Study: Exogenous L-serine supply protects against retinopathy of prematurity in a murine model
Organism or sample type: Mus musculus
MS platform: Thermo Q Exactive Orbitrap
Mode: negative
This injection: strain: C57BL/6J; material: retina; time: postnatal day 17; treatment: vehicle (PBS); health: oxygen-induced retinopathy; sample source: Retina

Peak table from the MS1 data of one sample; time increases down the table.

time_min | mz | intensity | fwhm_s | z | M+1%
14.49 | 177.077 | 1.2e4 | 5 | - | -
14.51 | 196.903 | 1.3e4 | 75 | - | -
14.56 | 116.950 | 1.2e4 | 25 | - | -
14.58 | 99.924 | 5.0e4 | 92 | - | -
14.58 | 192.910 | 4.4e4 | 76 | - | -
14.58 | 191.067 | 3.1e4 | 17 | - | -
14.58 | 94.996 | 2.4e4 | 26 | - | -
14.58 | 159.066 | 1.5e4 | 23 | - | -
14.58 | 217.118 | 1.2e4 | 8 | - | -
14.61 | 131.035 | 4.6e4 | 15 | - | -
14.61 | 145.050 | 4.2e4 | 42 | - | -
14.61 | 91.029 | 3.4e4 | 41 | - | -
14.61 | 118.040 | 2.3e4 | 17 | - | -
14.61 | 122.035 | 2.2e4 | 25 | - | -
14.61 | 130.040 | 1.9e4 | 25 | - | -
14.61 | 133.050 | 1.8e4 | 45 | - | -
14.61 | 134.034 | 1.6e4 | 25 | - | -
14.61 | 186.077 | 1.5e4 | 25 | - | -
14.61 | 175.061 | 1.4e4 | 18 | - | -
14.61 | 638.030 | 1.2e4 | 8 | - | -
14.63 | 118.925 | 3.1e4 | 80 | - | -
14.65 | 272.882 | 7.8e4 | 71 | - | -
14.65 | 236.951 | 2.4e4 | 72 | - | -
14.65 | 92.024 | 2.0e4 | 26 | - | -
14.65 | 105.044 | 1.7e4 | 44 | - | -
14.65 | 176.894 | 1.4e4 | 69 | - | -
14.67 | 132.055 | 4.4e4 | 44 | - | -
14.67 | 121.050 | 2.7e4 | 48 | - | -
14.67 | 143.914 | 2.7e4 | 107 | - | -
14.67 | 148.050 | 2.5e4 | 42 | - | -
14.67 | 90.008 | 2.3e4 | 22 | - | -
14.67 | 157.050 | 2.2e4 | 23 | - | -
14.67 | 136.050 | 1.9e4 | 23 | - | -
14.67 | 120.055 | 1.8e4 | 35 | - | -
14.72 | 177.902 | 1.7e4 | 84 | - | -
14.74 | 194.938 | 2.8e4 | 32 | - | -
14.74 | 120.055 | 1.8e4 | 14 | - | -
14.77 | 231.029 | 2.3e4 | 4 | - | -
14.79 | 273.890 | 2.9e4 | 40 | - | -
14.79 | 312.890 | 2.9e4 | 62 | 1 | 16
